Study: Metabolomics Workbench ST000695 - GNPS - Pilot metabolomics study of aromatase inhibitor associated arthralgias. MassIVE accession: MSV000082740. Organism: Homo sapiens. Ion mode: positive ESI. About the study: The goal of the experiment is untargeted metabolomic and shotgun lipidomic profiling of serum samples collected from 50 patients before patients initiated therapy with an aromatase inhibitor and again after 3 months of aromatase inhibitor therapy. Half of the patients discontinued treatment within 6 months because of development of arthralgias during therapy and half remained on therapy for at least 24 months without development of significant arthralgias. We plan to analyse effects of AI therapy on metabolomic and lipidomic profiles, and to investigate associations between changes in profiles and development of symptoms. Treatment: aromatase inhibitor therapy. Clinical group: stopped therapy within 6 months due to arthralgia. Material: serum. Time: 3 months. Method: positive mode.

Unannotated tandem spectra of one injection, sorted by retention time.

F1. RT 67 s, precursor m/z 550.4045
105.069:17.7%
119.050:21.2%
119.088:7.1%
147.099:7.0%
159.135:7.0%
205.145:5.9%
219.160:4.1%
265.094:3.7%
265.111:18.7%
381.160:5.4%
385.171:13.5%
399.146:4.1%
399.177:34.2%
399.201:4.6%
421.123:5.7%
465.343:4.5%
477.148:20.1%
477.179:53.0%
488.170:4.6%
497.387:4.6%
505.224:72.1%
515.368:20.3%
533.201:5.3%
533.227:11.1%
533.253:11.1%
533.270:9.6%
541.897:25.7%
550.408:100.0%

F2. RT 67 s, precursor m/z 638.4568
59.051:2.1%
87.084:0.6%
89.062:3.0%
101.097:0.7%
115.110:0.7%
133.088:1.2%
159.137:3.4%
161.122:0.8%
173.161:0.6%
191.135:4.2%
195.037:3.6%
196.040:0.6%
217.173:2.3%
224.126:1.1%
355.271:4.2%
358.214:0.8%
359.240:1.7%
365.260:1.7%
585.440:1.1%
621.334:1.1%
629.944:13.8%
638.460:100.0%

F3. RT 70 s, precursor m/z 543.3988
59.053:26.7%
103.086:12.3%
115.110:29.2%
124.994:27.0%
129.099:6.9%
159.137:15.3%
184.073:46.6%
185.079:10.0%
247.230:14.3%
248.233:19.0%
263.126:9.8%
423.151:24.9%
437.191:56.9%
487.116:26.7%
525.319:41.5%
526.180:100.0%
526.198:40.6%
526.410:52.0%
541.610:21.1%

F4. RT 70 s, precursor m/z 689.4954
59.058:4.4%
89.063:4.0%
131.107:6.5%
133.087:6.6%
147.103:6.9%
205.146:10.2%
217.184:4.2%
218.184:6.3%
274.277:100.0%
274.299:7.1%
275.276:76.4%
495.319:23.7%
654.284:10.9%
654.311:14.5%
672.498:40.5%

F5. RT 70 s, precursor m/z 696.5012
89.059:3.3%
101.101:3.5%
133.088:3.0%
159.140:4.4%
177.115:4.6%
203.164:4.9%
397.217:5.2%
516.325:7.9%
636.184:2.2%
696.501:100.0%

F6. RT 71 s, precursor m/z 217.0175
83.049:4.3%
98.978:29.4%
101.058:15.8%
111.044:14.5%
115.965:11.8%
127.076:5.3%
128.059:3.5%
133.980:1.8%
155.070:17.6%
157.017:15.7%
158.014:7.9%
173.081:20.6%
175.982:13.5%
199.095:11.1%
217.020:100.0%

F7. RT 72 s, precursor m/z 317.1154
81.074:8.7%
83.087:3.1%
85.107:1.6%
91.053:4.8%
95.092:2.5%
98.975:6.7%
109.096:1.8%
136.934:3.9%
138.102:3.0%
196.957:2.9%
256.965:32.3%
264.237:10.9%
274.979:1.4%
282.247:27.1%
299.051:4.4%
300.256:19.7%
300.279:7.3%
317.113:100.0%

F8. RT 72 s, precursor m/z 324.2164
57.074:6.4%
101.066:4.6%
115.078:10.9%
149.024:88.4%
201.048:30.5%
205.085:23.5%
265.124:13.4%
279.096:32.3%
279.159:92.5%
289.202:16.4%
307.222:6.9%
307.266:6.0%
324.220:100.0%

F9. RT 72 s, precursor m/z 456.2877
59.063:10.6%
59.086:1.1%
60.065:2.5%
98.100:2.7%
119.086:1.3%
156.137:21.9%
397.204:4.1%
421.332:2.8%
439.342:4.4%
456.285:100.0%

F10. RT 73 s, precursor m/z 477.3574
89.061:10.9%
103.077:23.4%
115.108:8.3%
159.142:9.7%
189.152:10.6%
195.034:13.4%
219.181:11.4%
336.258:28.2%
416.980:23.6%
417.157:70.8%
460.265:33.0%
468.837:100.0%
477.351:25.2%

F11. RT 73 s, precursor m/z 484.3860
89.061:7.4%
133.085:8.5%
177.112:6.5%
205.159:5.1%
229.222:8.1%
235.163:5.4%
253.216:3.8%
273.240:3.9%
273.263:3.9%
279.233:8.9%
317.247:4.2%
327.200:17.9%
403.358:18.8%
407.359:4.8%
413.342:25.9%
421.369:12.7%
431.352:37.7%
447.913:5.0%
449.362:42.7%
467.321:7.0%
467.365:93.7%
484.388:100.0%

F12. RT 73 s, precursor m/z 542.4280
100.112:4.2%
146.984:15.6%
149.024:4.3%
161.130:5.9%
247.230:13.1%
251.193:5.6%
327.200:5.1%
337.275:19.9%
337.294:4.3%
461.404:4.0%
483.247:47.2%
525.181:100.0%
525.357:7.5%
525.395:12.9%
542.425:47.9%

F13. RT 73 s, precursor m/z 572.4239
59.051:2.2%
73.071:1.2%
89.059:2.4%
115.107:3.1%
133.083:2.5%
159.136:3.4%
161.116:1.4%
274.263:3.6%
295.211:2.5%
537.402:3.8%
537.419:1.7%
555.409:29.7%
563.907:14.3%
564.396:2.6%
572.426:100.0%

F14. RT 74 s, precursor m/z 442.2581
119.087:9.3%
133.065:6.0%
135.081:7.7%
207.103:8.6%
263.128:32.9%
397.203:100.0%
425.316:5.7%
442.259:34.4%

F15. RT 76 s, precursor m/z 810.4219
263.129:7.7%
397.203:100.0%
616.175:20.8%
810.428:4.2%

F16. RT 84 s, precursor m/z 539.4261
83.089:4.4%
104.109:55.8%
124.122:5.4%
184.077:33.0%
240.096:5.0%
279.225:5.4%
319.191:33.7%
319.215:8.7%
345.295:9.0%
389.306:12.8%
455.189:69.2%
468.392:10.5%
499.216:14.5%
502.333:70.9%
503.412:7.3%
504.420:71.3%
509.774:33.0%
510.288:14.7%
520.338:51.0%
521.415:100.0%
521.439:7.4%
522.411:29.7%
539.431:45.2%

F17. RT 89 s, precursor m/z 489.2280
59.062:28.8%
105.074:1.8%
119.086:1.4%
120.089:2.2%
195.036:1.3%
249.116:3.6%
250.114:1.6%
369.156:2.5%
416.204:1.3%
416.224:1.8%
416.362:1.3%
418.387:1.3%
431.181:2.2%
471.404:1.4%
472.283:4.1%
472.376:1.4%
489.229:100.0%

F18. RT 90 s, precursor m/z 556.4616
343.262:5.1%
379.284:6.9%
391.359:9.6%
405.373:4.9%
467.387:4.6%
485.402:5.9%
498.346:4.2%
503.410:28.7%
521.421:100.0%
539.431:34.5%

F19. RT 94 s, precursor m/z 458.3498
89.061:4.9%
119.085:5.2%
121.067:6.8%
133.085:5.1%
165.089:6.3%
209.118:5.8%
245.234:5.5%
247.210:4.7%
291.233:14.2%
315.178:40.7%
315.195:6.2%
400.334:13.6%
441.226:5.2%
441.322:100.0%
458.348:87.6%

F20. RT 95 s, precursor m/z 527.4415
59.063:25.9%
113.097:6.4%
133.094:1.8%
177.111:1.1%
184.070:2.2%
328.199:13.7%
467.147:1.7%
478.318:8.7%
527.438:100.0%

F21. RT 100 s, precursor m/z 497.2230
86.098:4.3%
104.108:21.9%
105.111:5.5%
125.000:6.2%
184.074:100.0%
185.076:28.2%
314.277:5.6%
479.333:43.9%

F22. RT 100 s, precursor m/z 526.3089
86.100:4.9%
89.060:11.1%
104.106:20.7%
133.084:10.2%
177.105:2.4%
184.072:24.0%
185.076:24.0%
186.078:16.1%
186.088:4.8%
203.124:5.0%
221.142:7.9%
227.200:8.0%
233.172:8.1%
263.123:2.9%
327.200:47.9%
327.219:12.8%
332.324:16.1%
459.259:54.3%
466.177:15.3%
475.223:11.6%
483.245:19.4%
509.192:8.0%
509.293:4.0%
509.358:16.0%
509.399:19.9%
518.319:44.2%
518.356:12.1%
526.313:100.0%

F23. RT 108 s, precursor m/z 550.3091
119.086:39.1%
133.064:7.5%
135.080:4.3%
184.073:8.3%
235.150:4.1%
237.164:19.6%
309.134:13.9%
399.214:4.9%
413.194:8.5%
438.196:4.5%
533.292:100.0%
550.314:76.0%

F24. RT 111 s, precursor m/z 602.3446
119.086:14.8%
133.064:1.4%
171.051:1.3%
195.037:9.1%
196.037:2.0%
227.103:1.4%
269.126:2.9%
271.131:2.6%
289.146:4.5%
403.192:1.6%
417.260:1.6%
421.209:15.2%
423.220:4.1%
485.265:4.2%
539.285:1.9%
544.339:7.2%
557.298:28.8%
585.400:1.4%
602.352:100.0%

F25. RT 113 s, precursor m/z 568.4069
184.073:44.3%
492.352:4.8%
505.354:4.9%
509.267:7.9%
510.353:100.0%
523.357:19.4%

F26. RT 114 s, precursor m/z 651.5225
59.063:10.2%
191.118:0.9%
195.035:6.2%
237.081:2.2%
253.081:1.1%
319.192:0.7%
349.205:2.1%
571.453:0.5%
633.407:5.7%
634.196:1.7%
634.296:0.6%
651.530:100.0%

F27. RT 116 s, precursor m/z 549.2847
59.063:10.8%
183.041:0.9%
184.075:2.5%
185.076:0.6%
195.033:1.0%
435.169:3.5%
437.192:10.1%
490.237:2.3%
495.411:0.6%
532.270:1.5%
549.286:100.0%

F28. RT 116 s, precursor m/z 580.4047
184.074:10.8%
504.346:6.5%
522.355:100.0%
580.403:15.6%

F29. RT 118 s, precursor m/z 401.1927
59.065:0.7%
81.076:0.7%
149.023:0.5%
228.197:0.5%
240.232:0.9%
281.188:1.2%
289.068:3.9%
303.219:0.8%
341.149:1.6%
341.188:11.1%
342.158:0.7%
343.298:1.8%
359.187:0.8%
366.340:0.8%
383.328:0.6%
384.142:0.9%
384.233:2.6%
401.196:100.0%

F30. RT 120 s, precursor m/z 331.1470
91.056:7.1%
129.071:10.3%
149.024:7.4%
150.027:7.3%
205.101:6.1%
206.112:5.2%
220.125:75.1%
227.175:6.4%
235.149:100.0%
237.170:5.6%
273.017:10.0%
281.109:8.9%
296.245:4.2%
299.119:4.7%
331.148:44.8%

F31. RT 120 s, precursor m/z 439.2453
319.195:100.0%
337.206:13.3%
379.218:16.2%
439.248:21.0%

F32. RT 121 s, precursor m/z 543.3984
59.063:0.6%
280.990:2.0%
309.218:2.0%
437.211:1.2%
441.185:0.6%
473.262:0.6%
483.217:2.6%
487.160:12.4%
543.400:100.0%

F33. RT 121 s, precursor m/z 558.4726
95.088:7.8%
119.084:11.0%
123.118:10.5%
127.117:8.0%
147.122:7.2%
179.146:7.9%
189.164:21.8%
207.175:23.3%
217.013:7.0%
225.183:47.5%
243.195:12.9%
245.227:28.1%
261.203:41.3%
261.219:15.0%
263.244:23.7%
281.247:100.0%
299.260:32.5%
317.267:73.8%
372.233:9.1%
417.303:23.0%
459.414:12.7%
487.419:20.9%
499.226:19.8%
505.419:94.9%
523.435:97.7%
541.393:24.8%
541.443:77.3%
558.472:52.8%

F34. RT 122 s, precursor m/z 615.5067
89.061:16.4%
133.086:30.8%
134.089:6.9%
177.113:15.3%
178.115:5.2%
221.138:4.9%
371.230:4.8%
372.230:4.4%
415.255:77.8%
416.260:100.0%
598.457:20.1%

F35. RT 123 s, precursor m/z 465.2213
59.062:4.3%
119.086:13.6%
147.023:7.3%
149.052:4.9%
175.014:7.2%
195.035:17.3%
197.070:7.6%
213.053:16.4%
220.124:30.5%
223.144:13.4%
225.065:12.9%
235.148:100.0%
237.165:39.0%
259.012:15.8%
281.108:30.7%
313.135:11.2%
331.148:55.6%
430.084:4.2%
430.372:6.3%
434.247:4.2%
448.232:13.9%
448.247:9.1%
448.353:10.7%

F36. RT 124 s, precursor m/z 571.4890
89.061:20.1%
133.086:32.8%
134.090:8.6%
177.112:17.7%
178.116:6.2%
221.141:4.2%
328.205:4.2%
371.228:83.5%
372.231:100.0%
554.435:23.7%

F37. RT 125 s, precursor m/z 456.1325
299.027:10.8%
369.062:7.3%
399.077:100.0%
415.111:38.9%
417.085:4.8%
433.118:29.4%
443.117:15.5%
456.137:95.9%

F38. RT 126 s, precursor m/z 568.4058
104.108:4.1%
184.073:16.4%
492.347:7.9%
510.356:100.0%
568.404:11.3%

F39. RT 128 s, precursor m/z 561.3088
59.063:10.0%
195.038:1.4%
281.175:0.6%
367.218:0.6%
473.270:1.3%
501.112:0.7%
501.209:2.1%
501.235:2.0%
544.398:0.7%
544.464:1.5%
561.310:100.0%

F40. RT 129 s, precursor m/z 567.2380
59.063:19.0%
195.039:1.9%
319.193:1.4%
372.063:1.4%
377.348:1.0%
466.184:3.9%
497.084:0.8%
507.161:1.6%
507.338:2.7%
509.375:2.4%
522.362:2.9%
526.238:4.8%
532.422:1.4%
532.436:2.7%
532.453:3.7%
532.494:0.8%
549.462:1.7%
550.438:1.1%
567.238:100.0%

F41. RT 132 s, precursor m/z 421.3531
89.059:14.4%
89.067:11.2%
133.084:28.7%
177.119:5.3%
239.147:94.3%
256.998:9.5%
326.052:10.7%
330.161:14.4%
421.349:100.0%

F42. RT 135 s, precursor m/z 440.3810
89.060:7.9%
90.064:2.6%
101.062:2.6%
133.086:13.9%
134.091:10.2%
135.092:7.9%
177.124:3.9%
179.114:3.5%
195.133:3.4%
203.132:2.0%
239.150:25.0%
240.153:49.6%
241.154:42.8%
279.221:10.5%
297.227:4.5%
323.226:2.5%
339.240:4.8%
363.144:7.2%
377.346:4.7%
387.324:6.1%
405.272:2.7%
405.336:11.8%
423.360:45.5%
440.385:100.0%

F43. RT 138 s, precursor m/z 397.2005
101.061:6.6%
119.085:50.7%
133.069:6.3%
149.021:20.4%
150.029:13.5%
158.974:13.4%
160.994:6.9%
169.028:9.4%
171.121:5.7%
172.990:13.5%
175.008:7.4%
186.983:7.9%
189.021:6.0%
196.123:6.1%
197.126:9.2%
199.109:5.6%
263.128:5.9%
295.192:20.1%
296.197:100.0%
314.207:27.9%
315.162:73.1%
333.179:7.8%
356.185:26.1%
356.207:13.7%
374.220:5.6%
380.215:9.7%
380.338:11.3%
397.205:97.1%

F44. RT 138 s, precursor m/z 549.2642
119.086:28.9%
120.089:10.2%
133.065:5.2%
263.128:6.6%
264.133:5.3%
398.205:8.3%
412.183:4.3%
532.278:100.0%

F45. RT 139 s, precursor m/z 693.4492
377.194:2.7%
573.418:12.8%
591.432:2.0%
633.439:31.4%
651.432:1.6%
693.455:100.0%

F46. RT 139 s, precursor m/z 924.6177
195.122:32.6%
377.327:70.3%
394.353:100.0%
531.278:8.5%
847.624:4.2%
864.623:4.8%
865.646:4.1%
924.610:8.0%

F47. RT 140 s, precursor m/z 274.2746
69.076:1.7%
113.095:4.4%
154.084:2.6%
257.176:24.5%
257.214:6.7%
257.241:6.7%
257.263:11.7%
274.277:100.0%

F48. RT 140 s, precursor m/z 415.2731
119.086:9.8%
295.194:100.0%
313.205:18.0%
355.216:18.8%

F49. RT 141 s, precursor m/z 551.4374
119.086:22.4%
120.088:8.6%
236.153:5.6%
238.173:5.0%
295.195:76.2%
309.136:10.8%
310.139:9.8%
313.202:23.3%
400.219:7.0%
413.199:5.6%
414.190:6.1%
516.298:4.3%
534.288:100.0%
551.438:56.7%

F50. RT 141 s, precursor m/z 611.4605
279.236:8.3%
280.234:6.9%
295.194:100.0%
313.207:20.1%
355.220:12.2%
491.226:6.1%
551.248:7.7%
551.438:90.6%
558.459:11.4%
569.434:4.2%
576.472:33.9%
594.476:30.7%

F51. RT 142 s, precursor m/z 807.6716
184.077:10.7%
195.037:7.4%
295.194:48.1%
313.216:4.6%
489.229:9.1%
490.212:15.1%
490.231:9.2%
531.277:4.5%
551.238:13.5%
551.435:100.0%
569.454:12.3%
613.438:15.8%
670.381:10.6%
687.343:7.3%
747.339:9.4%
747.436:12.5%
747.508:6.7%
789.460:6.9%
807.676:59.3%
